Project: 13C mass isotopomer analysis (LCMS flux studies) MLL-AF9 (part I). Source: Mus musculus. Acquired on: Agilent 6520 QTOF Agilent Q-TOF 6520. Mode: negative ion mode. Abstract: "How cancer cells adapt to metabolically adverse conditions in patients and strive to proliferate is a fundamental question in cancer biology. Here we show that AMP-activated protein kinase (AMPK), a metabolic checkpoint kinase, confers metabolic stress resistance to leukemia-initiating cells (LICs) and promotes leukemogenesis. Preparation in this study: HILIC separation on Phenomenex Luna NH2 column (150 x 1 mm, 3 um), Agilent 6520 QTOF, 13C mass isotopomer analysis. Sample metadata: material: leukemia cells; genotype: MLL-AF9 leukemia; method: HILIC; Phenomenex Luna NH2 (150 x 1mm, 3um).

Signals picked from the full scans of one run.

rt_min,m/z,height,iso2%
27.62,401.195,1.5e3,-
27.62,468.129,1.4e3,-
27.62,330.080,1.3e3,-
27.64,271.156,3.1e3,-
27.64,661.506,1.6e3,-
27.64,458.235,1.4e3,-
27.64,849.630,1.4e3,-
27.64,297.151,1.2e3,-
27.65,473.092,1.6e3,-
27.65,663.198,1.3e3,-
27.67,211.078,3.6e3,-
27.67,471.257,2.9e3,-
27.67,941.513,2.3e3,-
27.67,659.499,1.6e3,-
27.69,725.468,1.4e3,-
27.69,871.566,1.4e3,-
27.70,543.122,2.5e3,-
27.70,482.251,2.4e3,-
27.70,689.489,2.0e3,-
27.70,749.514,1.8e3,-
27.70,695.462,1.5e3,-
27.70,457.751,1.4e3,-
27.74,613.159,4.7e3,38
27.74,850.555,1.6e3,-
27.75,853.129,1.6e3,-
27.75,483.151,1.3e3,-
27.77,959.017,4.6e3,-
27.79,1141.583,1.4e3,-
27.79,848.593,1.3e3,-
27.80,849.553,2.1e3,-
27.80,818.583,2.0e3,-
27.80,482.754,1.5e3,-
27.82,467.126,3.7e3,-
27.82,582.083,2.0e3,-
27.82,265.146,1.5e3,-
27.82,997.014,1.3e3,-
27.84,753.464,1.7e3,-
27.84,331.104,1.4e3,-
27.84,465.275,1.3e3,-
27.85,749.441,1.8e3,-
27.85,960.023,1.7e3,-
27.87,763.171,2.9e3,33
27.87,861.522,1.7e3,-
27.89,700.499,3.2e3,-
27.89,860.459,1.9e3,-
27.89,792.164,1.3e3,-
27.89,585.105,1.2e3,-
27.90,444.231,2.6e3,-
27.90,437.266,2.3e3,-
27.90,463.280,1.8e3,-
27.90,945.513,1.7e3,-
27.90,661.514,1.6e3,-
27.90,725.481,1.4e3,-
27.90,329.086,1.4e3,-
27.92,844.492,4.0e3,-
27.92,808.512,1.3e3,-
27.92,529.288,1.2e3,-
27.94,846.491,2.7e3,-
27.94,531.088,1.8e3,-
27.94,525.106,1.7e3,-
27.94,698.479,1.4e3,-
27.94,674.123,1.3e3,-
27.95,312.171,1.3e3,-
27.97,446.231,1.6e3,-
27.99,444.238,2.7e3,-
27.99,673.123,1.8e3,-
28.00,741.169,6.0e3,71
28.00,582.077,2.0e3,-
28.00,820.564,1.6e3,-
28.02,541.162,4.6e3,-
28.02,789.079,2.8e3,-
28.02,529.078,2.8e3,56
28.02,837.121,1.9e3,-
28.02,845.495,1.9e3,-
28.02,143.107,1.8e3,-
28.02,792.564,1.2e3,-
28.04,737.177,6.2e3,-
28.04,751.456,1.4e3,-
28.05,791.169,2.7e3,-
28.07,778.151,5.8e3,-
28.07,545.126,3.5e3,32
28.07,851.141,2.3e3,71
28.07,862.563,1.9e3,-
28.09,824.543,5.1e3,-
28.09,544.131,2.7e3,-
28.09,602.225,1.9e3,-
28.09,849.645,1.5e3,-
28.10,543.135,5.9e3,-
28.10,525.099,2.6e3,-
28.10,665.184,1.7e3,-
28.10,329.086,1.6e3,-
28.12,443.233,6.1e3,-
28.12,836.119,3.1e3,-
28.12,561.257,1.9e3,-
28.14,794.182,1.9e3,-
28.14,276.931,1.3e3,-
28.15,487.279,1.4e3,-
28.17,805.987,5.3e3,-
28.17,852.154,1.5e3,-
28.17,227.200,1.4e3,-
28.17,885.548,1.3e3,-
28.19,793.180,3.1e3,-
28.19,825.546,2.8e3,-
28.19,779.150,2.5e3,-
28.19,525.109,2.1e3,-
28.20,747.526,4.6e3,-
28.20,594.147,1.7e3,-
28.22,791.195,3.3e3,-
28.22,232.923,1.2e3,-
28.24,593.159,5.5e3,-
28.24,444.241,3.0e3,-
28.24,582.076,1.9e3,-
28.24,274.049,1.8e3,-
28.24,862.572,1.7e3,-
28.24,592.396,1.3e3,-
28.25,790.203,5.7e3,-
28.25,735.218,2.2e3,-
28.25,195.809,1.3e3,-
28.27,733.217,4.9e3,-
28.27,771.192,1.6e3,-
28.27,721.186,1.4e3,-
28.29,271.099,1.5e3,-
28.30,762.557,1.5e3,-
28.32,764.529,4.7e3,-
28.32,738.506,4.3e3,-
28.32,734.218,3.4e3,-
28.32,457.251,1.4e3,-
28.32,771.540,1.2e3,-
28.34,776.542,1.4e3,-
28.34,328.032,1.3e3,-
28.35,778.555,3.2e3,-
28.35,802.568,1.9e3,-
28.37,688.492,3.7e3,-
28.37,765.536,2.3e3,-
28.37,329.091,1.6e3,-
28.39,739.181,4.9e3,-
28.40,742.179,1.6e3,-
28.42,463.143,3.9e3,-
28.42,249.974,1.6e3,-
28.42,583.201,1.4e3,-
28.44,740.184,3.4e3,-
28.44,653.120,1.8e3,-
28.45,795.187,1.8e3,-
28.45,388.131,1.7e3,-
28.45,862.585,1.6e3,-
28.47,662.225,3.2e3,-
28.49,815.191,1.6e3,-
28.49,274.053,1.6e3,-
28.49,359.117,1.3e3,-
28.49,806.563,1.2e3,-
28.50,907.139,4.8e3,-
28.50,698.491,1.6e3,-
28.50,801.133,1.5e3,-
28.52,613.158,1.2e3,-
28.52,249.161,1.2e3,-
28.54,392.290,3.3e3,-
28.54,293.175,2.7e3,-
28.54,910.142,2.4e3,-
28.54,371.240,1.5e3,-
28.55,580.079,3.7e3,-
28.55,328.035,1.3e3,-
28.57,908.142,3.8e3,-
28.57,592.402,1.8e3,-
28.59,909.140,4.2e3,-
28.59,676.496,3.3e3,-
28.59,703.516,2.3e3,-
28.59,779.549,2.0e3,-
28.59,312.907,1.9e3,-
28.59,329.092,1.9e3,-
28.59,347.088,1.6e3,-
28.59,459.018,1.4e3,-
28.59,682.576,1.3e3,-
28.60,651.138,5.1e3,-
28.60,581.074,4.4e3,-
28.60,861.224,3.8e3,77
28.60,274.049,2.0e3,-
28.60,653.126,2.0e3,-
28.60,331.102,1.8e3,-
28.62,650.137,5.2e3,-
28.62,446.235,2.2e3,-
28.62,339.199,1.9e3,-
28.62,619.149,1.6e3,-
28.62,501.259,1.3e3,-
28.62,543.099,1.3e3,-
28.64,591.400,4.0e3,-
28.64,567.209,2.1e3,-
28.64,931.992,1.5e3,-
28.64,248.044,1.4e3,-
28.65,345.085,3.5e3,-
28.65,575.116,2.2e3,-
28.65,681.497,1.7e3,-
28.65,780.540,1.7e3,-
28.65,260.919,1.4e3,-
28.67,775.541,2.7e3,-
28.67,850.644,1.4e3,-
28.68,822.573,2.0e3,-
28.70,888.575,4.4e3,-
28.70,617.151,2.3e3,-
28.70,659.509,2.3e3,-
28.70,915.243,1.9e3,-
